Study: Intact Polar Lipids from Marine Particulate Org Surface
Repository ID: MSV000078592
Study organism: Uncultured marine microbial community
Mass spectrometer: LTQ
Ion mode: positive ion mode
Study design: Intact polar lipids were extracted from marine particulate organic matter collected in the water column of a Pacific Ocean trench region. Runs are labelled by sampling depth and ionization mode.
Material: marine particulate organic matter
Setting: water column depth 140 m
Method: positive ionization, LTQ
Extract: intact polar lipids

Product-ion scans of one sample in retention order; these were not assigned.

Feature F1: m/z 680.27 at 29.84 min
209.158	7
210.239	3
336.171	6
337.214	3
435.324	18
436.403	6
452.402	5
569.480	4
600.424	3
618.965	4
620.033	3
643.457	5
661.449	100
662.493	29
663.441	22

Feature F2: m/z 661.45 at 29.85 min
209.148	9
210.167	10
211.227	6
227.168	5
309.132	6
326.356	27
327.405	9
336.239	22
337.278	14
352.088	4
411.351	5
417.672	4
435.329	28
436.276	35
437.377	17
442.015	16
452.348	100
453.334	26
535.386	4
545.224	11
550.017	5
553.958	5
561.437	5
562.387	56
563.423	10
618.483	4
643.441	93
644.562	38

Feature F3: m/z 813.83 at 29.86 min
313.317	5
539.283	3
551.477	5
559.761	5
575.899	19
576.998	5
617.939	100
618.966	34
619.893	3
635.879	5
794.748	13
795.361	50
796.371	13

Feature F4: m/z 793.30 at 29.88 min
216.976	9
221.074	12
235.202	17
237.094	10
247.113	19
265.010	15
291.048	100
299.223	12
309.137	30
317.227	15
335.201	23
343.029	14
353.036	19
387.151	10
397.138	14
403.362	8
425.257	11
431.257	9
441.202	9
469.280	9
541.416	9
617.211	17
659.689	9
661.476	12
667.226	27
705.313	27
749.424	51
775.287	8

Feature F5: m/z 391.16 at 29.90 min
149.066	100
167.010	29
195.044	7
195.946	4
241.018	4
260.151	5
260.954	4
278.995	35
298.339	12
331.258	5
345.283	4
346.234	5
349.119	5
354.774	4
356.335	5
361.198	5
372.009	24
373.121	13
383.465	3

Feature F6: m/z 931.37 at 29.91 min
265.015	13
309.234	12
311.129	11
341.131	47
353.398	13
355.150	10
385.306	69
395.106	12
397.140	39
441.221	13
485.281	25
529.211	26
535.577	11
573.107	21
591.317	11
667.315	14
679.375	100
711.431	10
723.264	17
755.561	12
799.453	10
806.669	10
843.509	50
885.995	11
887.511	41
894.515	11
912.394	17
913.349	17

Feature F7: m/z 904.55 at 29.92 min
309.106	5
341.170	8
353.237	5
385.136	12
397.123	5
529.122	3
603.513	4
635.320	9
677.605	3
884.703	5
885.594	8
886.823	13
887.426	100
888.429	18

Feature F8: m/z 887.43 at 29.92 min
265.160	57
309.128	45
341.156	88
353.167	52
385.031	100
397.066	39
441.101	69
491.428	23
529.288	44
573.264	21
605.401	33
623.487	26
626.341	39
635.379	62
649.167	21
659.373	20
660.707	33
667.563	28
693.163	27
707.952	65
709.673	35
755.366	44
780.911	23
786.778	27
799.385	33
843.230	94
867.867	48
868.677	41

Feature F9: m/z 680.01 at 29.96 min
209.096	7
226.199	4
236.210	3
336.143	9
374.294	6
392.339	5
435.302	18
436.328	7
452.340	8
453.401	8
485.048	5
504.302	6
522.435	7
600.368	6
617.835	3
618.957	11
620.176	3
626.879	3
643.529	4
660.177	4
661.451	100
662.540	62
663.502	40

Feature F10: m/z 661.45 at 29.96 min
209.197	22
210.133	17
226.203	9
291.285	6
309.317	8
326.288	31
336.307	32
337.276	15
418.405	10
435.296	24
436.386	68
437.460	10
442.196	6
452.329	94
453.403	8
454.488	9
479.289	7
535.356	8
544.791	21
546.810	4
561.585	7
562.396	44
563.422	21
585.274	5
618.612	11
642.839	8
643.528	100
644.593	39

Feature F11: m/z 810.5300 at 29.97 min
291.211	11
309.125	3
335.177	5
353.157	3
397.133	4
549.504	3
616.004	3
705.343	3
749.265	4
791.489	4
792.700	13
793.331	100
794.416	19

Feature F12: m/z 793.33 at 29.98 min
221.229	11
235.124	9
247.266	13
255.107	14
265.124	17
279.189	14
291.209	100
299.178	16
307.065	17
309.176	17
317.151	22
335.229	40
343.225	18
353.113	24
387.256	11
397.148	14
441.233	22
469.496	11
475.336	10
485.183	21
513.362	18
529.279	14
557.054	11
573.293	19
659.366	13
667.360	17
705.359	31
749.405	51

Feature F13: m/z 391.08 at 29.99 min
113.039	6
148.989	100
167.070	27
192.185	3
195.028	23
196.020	12
254.907	3
255.907	5
278.930	43
298.982	4
313.065	3
317.046	5
330.150	3
331.058	12
345.352	4
349.062	9
354.276	4
355.256	3
371.425	11
372.155	37
373.072	26
374.192	7

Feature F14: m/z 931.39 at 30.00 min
267.293	19
293.148	23
297.171	37
309.209	47
341.062	29
353.114	35
355.286	32
385.146	100
397.076	32
428.983	19
441.323	39
517.355	20
529.252	44
605.206	27
667.566	9
679.276	85
685.086	12
755.516	18
799.442	12
824.913	19
839.580	11
843.465	14
860.263	19
877.742	11
881.171	35
887.617	56
912.571	12
913.239	31

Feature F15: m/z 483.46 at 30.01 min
263.072	26
283.176	10
310.219	6
326.037	8
343.821	5
393.929	7
422.100	5
423.515	11
424.262	7
425.142	8
426.946	9
438.210	10
441.238	17
442.307	5
443.078	8
447.133	14
453.368	5
454.154	15
455.281	19
456.261	23
457.359	9
460.515	6
465.086	100
466.249	16
468.459	16
470.261	7
474.038	7
474.824	29

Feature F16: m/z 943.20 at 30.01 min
597.293	4
601.179	10
615.286	10
663.230	6
665.488	100
690.970	10
706.810	16
707.877	4
709.343	6
724.570	4
727.205	9
737.118	4
745.261	6
748.542	9
762.336	4
782.098	4
797.807	10
819.230	4
881.936	4
882.812	62
883.936	15
889.246	4
906.365	7
907.335	4
923.259	6
924.321	25
925.178	82
926.382	4

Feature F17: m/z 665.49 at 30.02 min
180.970	13
184.960	17
190.844	6
195.168	8
199.185	8
225.146	9
227.200	7
262.898	13
264.948	10
284.961	7
291.207	6
293.235	39
297.275	17
321.345	6
328.311	7
335.293	11
341.199	6
349.388	23
351.021	10
355.333	100
355.938	6
383.390	10
477.543	6
498.889	8
535.255	8
586.125	6
604.511	12
649.742	17

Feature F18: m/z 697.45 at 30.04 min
195.239	18
197.090	37
199.169	31
201.127	30
203.192	17
207.178	18
209.119	39
211.111	22
213.035	35
215.173	16
223.102	48
225.149	42
227.118	16
229.061	17
233.093	27
235.150	21
237.197	26
239.196	17
241.060	22
243.200	16
249.186	20
253.187	16
269.257	22
293.258	24
367.395	20
369.347	62
385.242	100
387.363	67

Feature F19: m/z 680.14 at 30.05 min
209.212	8
210.158	4
336.221	6
337.299	3
374.329	6
392.375	4
435.371	24
436.379	6
452.421	7
453.290	7
504.380	8
522.504	10
600.395	6
619.055	9
626.889	5
643.432	4
644.641	4
661.380	100
662.487	53
663.386	65

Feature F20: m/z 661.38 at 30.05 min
209.088	13
210.135	13
211.198	5
226.204	6
309.368	13
326.322	32
327.331	5
336.164	34
337.128	31
435.251	21
436.323	54
437.359	9
441.884	7
442.989	5
452.295	100
453.356	31
544.273	13
545.155	17
546.003	5
548.491	6
561.334	10
562.314	57
563.308	25
575.469	5
617.916	10
618.720	6
643.458	77
644.476	55

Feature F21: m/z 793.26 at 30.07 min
247.300	25
264.972	32
289.356	16
291.217	100
299.114	17
305.177	14
309.057	27
317.282	14
335.054	36
343.334	20
361.233	16
387.202	13
396.995	19
403.125	13
441.208	20
469.414	16
484.936	12
529.303	11
549.346	12
573.160	19
659.333	28
687.359	35
705.415	61
737.480	16
749.362	58
756.445	15
774.428	15
775.409	12

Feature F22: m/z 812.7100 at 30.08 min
291.208	4
292.250	4
532.961	3
539.401	3
551.436	4
559.768	7
575.909	18
576.967	3
617.926	100
619.015	25
776.490	4
794.317	94
795.357	23

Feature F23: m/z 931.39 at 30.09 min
265.009	16
306.700	12
309.111	48
311.164	15
340.969	27
353.207	67
385.123	100
397.332	18
399.370	15
441.043	50
485.106	30
529.069	43
573.260	13
591.382	13
605.085	13
617.204	18
623.207	28
649.234	46
661.307	16
667.408	21
679.331	78
693.399	15
711.561	20
789.956	13
799.490	19
843.385	57
887.524	46
913.275	27

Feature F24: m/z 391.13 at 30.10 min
113.080	7
148.904	100
166.847	28
278.955	36
371.988	6
373.124	3

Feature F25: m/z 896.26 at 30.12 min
570.451	3
695.458	11
696.702	11
697.487	100
732.166	4
877.618	4
878.514	11

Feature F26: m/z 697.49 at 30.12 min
188.903	14
195.187	19
197.141	30
199.144	19
201.097	20
202.144	15
203.260	19
207.051	21
211.196	19
213.090	23
215.073	20
219.223	14
221.235	23
223.266	31
224.992	43
233.249	19
237.158	16
239.253	15
241.077	14
247.165	15
253.302	16
255.159	19
269.138	20
281.088	15
291.205	15
295.239	25
385.282	78
387.313	100

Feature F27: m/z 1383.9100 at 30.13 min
525.222	24
562.266	26
698.374	37
775.501	28
786.837	26
803.179	30
832.538	28
871.347	49
1087.471	27
1103.304	31
1155.328	42
1235.218	39
1240.748	29
1270.210	32
1275.150	38
1321.557	29
1323.351	47
1328.052	32
1337.646	34
1346.864	46
1347.735	79
1348.714	26
1350.247	30
1363.586	67
1364.285	40
1365.309	44
1366.264	100
1367.027	27

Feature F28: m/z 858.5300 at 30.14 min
264.066	7
339.323	7
428.406	6
468.414	7
528.403	48
529.374	10
530.345	18
546.292	58
547.497	20
548.492	17
574.380	28
575.685	12
576.352	100
577.342	33
581.459	7
592.402	17
594.317	19
631.431	51
632.589	14
633.491	22
651.479	27
652.621	10
798.610	19
822.304	8
823.295	14
839.262	31
840.457	29
841.377	22

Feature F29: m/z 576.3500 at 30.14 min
171.223	4
183.213	4
188.885	4
189.943	3
204.081	6
246.104	6
264.080	24
265.266	8
268.890	3
313.056	3
352.187	6
366.261	5
385.337	5
387.240	3
412.231	3
426.164	3
442.224	3
488.288	5
516.357	100
517.377	12
532.355	5
558.293	9

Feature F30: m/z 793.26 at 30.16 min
219.099	14
247.233	11
255.050	12
261.100	12
265.066	26
278.982	19
291.227	100
299.127	28
309.108	20
317.206	12
323.283	12
335.090	64
353.323	27
387.113	14
397.254	17
441.150	17
469.319	19
485.337	28
529.120	9
555.392	9
659.086	10
660.293	13
667.211	17
705.351	51
748.937	30
749.607	35
773.452	16
774.846	42

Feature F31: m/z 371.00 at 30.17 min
195.039	25
268.849	5
295.104	9
311.046	20
328.940	100
353.112	17

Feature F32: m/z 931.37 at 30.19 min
265.091	25
297.328	22
309.048	51
341.227	58
385.127	100
397.214	36
427.185	27
441.215	60
485.177	18
529.224	23
556.865	18
561.095	27
605.163	23
620.337	31
633.881	18
635.610	21
679.485	59
755.425	31
767.178	32
782.896	41
799.156	19
808.449	23
843.501	23
886.931	58
887.551	57
911.656	30
913.190	20
921.967	36

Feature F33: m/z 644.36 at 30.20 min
374.201	7
390.450	7
433.517	7
443.356	5
449.056	10
530.382	7
541.194	15
556.615	5
558.181	7
582.532	6
584.238	8
587.368	6
596.352	12
598.456	10
599.355	26
600.214	13
601.352	13
607.869	6
611.203	6
612.308	9
613.266	6
615.351	18
616.351	11
617.241	19
625.102	30
626.030	100
627.074	24
630.177	6

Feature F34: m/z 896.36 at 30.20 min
695.488	26
696.628	20
697.464	100
877.491	3
878.501	8

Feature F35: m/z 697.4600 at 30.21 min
195.083	35
197.155	38
199.210	18
201.235	24
203.129	28
209.105	51
211.154	23
213.101	30
215.115	32
223.079	20
225.116	18
227.124	24
229.245	16
239.099	33
241.172	38
245.069	15
247.090	24
251.257	13
253.205	15
279.130	31
285.228	15
287.180	15
305.337	14
367.206	26
369.354	33
385.218	100
386.382	31
387.292	74

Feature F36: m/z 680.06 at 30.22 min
209.136	6
336.308	5
374.332	4
435.316	12
436.387	5
452.426	3
453.322	4
504.443	6
522.461	8
537.397	4
643.467	3
661.446	100
662.482	19
663.496	4

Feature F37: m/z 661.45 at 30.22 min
209.223	10
210.157	20
226.158	6
227.191	4
309.216	13
326.264	29
336.281	26
337.184	27
418.416	6
435.342	20
436.390	38
437.385	6
452.328	100
453.412	24
534.551	4
535.505	8
544.527	12
550.634	4
552.308	4
561.378	10
562.476	66
563.455	13
618.610	4
643.449	100
644.535	36

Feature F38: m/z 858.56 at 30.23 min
339.315	7
516.434	13
528.343	39
529.313	8
530.443	17
546.388	51
547.415	12
548.328	22
549.407	5
574.350	42
575.350	13
576.345	100
577.423	34
592.378	22
593.349	6
594.426	17
595.345	5
631.462	17
632.650	11
633.585	8
651.498	21
652.565	8
798.526	19
799.580	11
821.509	5
839.223	9
840.158	15
841.085	17

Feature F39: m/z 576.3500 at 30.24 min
190.133	5
223.155	3
224.998	4
245.933	4
253.155	7
264.037	47
293.352	6
305.246	10
311.198	6
313.260	3
366.059	4
387.318	27
412.421	4
427.365	8
429.275	5
466.357	3
515.781	41
516.462	100
517.322	35
532.385	4
533.005	7
548.800	7
557.701	7
558.485	17

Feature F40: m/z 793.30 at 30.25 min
221.058	14
247.249	11
255.094	12
279.176	8
291.102	100
299.241	16
309.064	17
317.162	12
335.274	23
343.223	26
353.139	13
387.301	13
397.199	10
424.929	11
431.288	11
441.178	8
469.439	11
529.337	23
537.348	9
557.208	7
573.425	12
617.309	10
661.111	25
667.248	25
705.276	19
749.386	32
771.569	8
775.433	13

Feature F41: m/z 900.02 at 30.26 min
548.480	3
549.513	4
557.392	9
558.431	5
621.467	4
697.570	8
698.619	23
699.498	100
700.481	30
701.570	5
704.825	6
706.864	3
862.528	3
863.358	5
880.319	5
881.125	70
882.220	30
883.472	3

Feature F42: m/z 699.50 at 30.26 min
197.150	37
197.916	21
199.164	16
209.112	22
211.084	41
215.132	21
219.035	17
224.180	20
225.049	16
227.238	18
229.077	29
236.126	18
237.290	19
242.145	29
247.044	17
249.254	20
253.104	30
257.267	21
262.985	23
297.358	17
334.280	36
351.329	23
369.327	17
371.395	24
385.305	19
386.196	29
387.274	100
388.226	38

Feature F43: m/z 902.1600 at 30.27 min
623.473	81
624.547	57
706.917	3
882.240	12
883.130	100
884.206	46

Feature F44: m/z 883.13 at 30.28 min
293.266	3
311.279	6
313.348	21
367.286	14
537.409	5
623.535	100
627.223	4
641.709	3
669.179	3
670.196	5
671.183	10
706.909	57
707.970	12
724.564	19
852.813	6
864.340	3
865.125	4

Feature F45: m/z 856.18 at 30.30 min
291.219	6
513.059	6
514.505	6
528.263	20
529.281	6
546.341	25
574.338	42
577.509	10
578.525	23
592.393	12
596.496	5
611.582	6
631.454	5
655.589	8
660.924	6
662.137	6
711.304	6
763.304	39
764.415	19
796.576	6
800.807	6
819.265	7
821.225	5
823.409	5
836.515	22
837.435	100
838.383	34
839.458	14

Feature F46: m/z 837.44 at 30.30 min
291.236	24
309.287	19
335.383	20
382.041	24
469.006	18
507.303	18
511.332	18
519.249	26
524.515	31
525.372	39
527.919	21
561.188	22
577.736	51
593.429	48
595.592	43
596.428	20
610.214	17
611.373	100
612.520	52
613.566	40
668.986	18
749.155	18
757.509	28
793.352	50
801.518	44
819.069	61
819.728	24
820.625	40

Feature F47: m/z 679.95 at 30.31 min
209.219	5
226.138	3
326.253	3
336.166	3
374.264	3
392.280	3
435.316	16
436.316	6
452.295	5
453.371	5
471.266	3
504.329	7
522.430	9
537.307	3
562.417	4
660.456	6
661.452	100
662.488	24
663.488	4

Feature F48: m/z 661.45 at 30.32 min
209.166	15
210.148	8
226.174	5
326.383	36
327.366	6
336.203	32
337.280	15
417.382	6
418.373	7
435.343	36
436.370	64
437.393	12
441.845	4
442.945	8
452.373	100
453.435	50
467.179	4
534.482	3
535.703	12
544.677	24
545.567	9
550.669	5
561.552	12
562.499	67
563.441	7
618.692	4
643.400	90
644.451	55

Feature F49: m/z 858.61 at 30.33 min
426.507	8
428.447	8
516.460	9
528.425	41
529.410	12
530.411	35
531.433	6
546.389	53
547.311	16
548.352	27
549.383	8
574.284	43
575.369	21
576.335	100
577.444	27
592.410	23
593.285	8
594.323	20
631.488	12
632.539	9
633.588	15
651.553	24
652.670	9
798.602	21
799.609	10
839.883	16
840.718	10
841.435	12

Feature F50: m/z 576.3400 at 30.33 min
190.041	7
199.002	5
204.094	20
211.017	9
223.128	6
241.065	8
246.128	22
261.103	5
264.137	51
264.977	8
293.256	5
294.279	6
339.230	5
354.288	6
385.089	7
387.351	14
400.277	6
417.040	5
430.154	7
438.211	6
502.741	6
515.132	31
516.420	100
517.404	31
531.320	10
532.655	10
558.296	13
561.172	5

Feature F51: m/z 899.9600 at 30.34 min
557.357	7
697.526	7
698.673	23
699.484	100
700.451	19
706.899	4
791.186	4
863.236	6
880.139	5
881.102	70
882.297	13
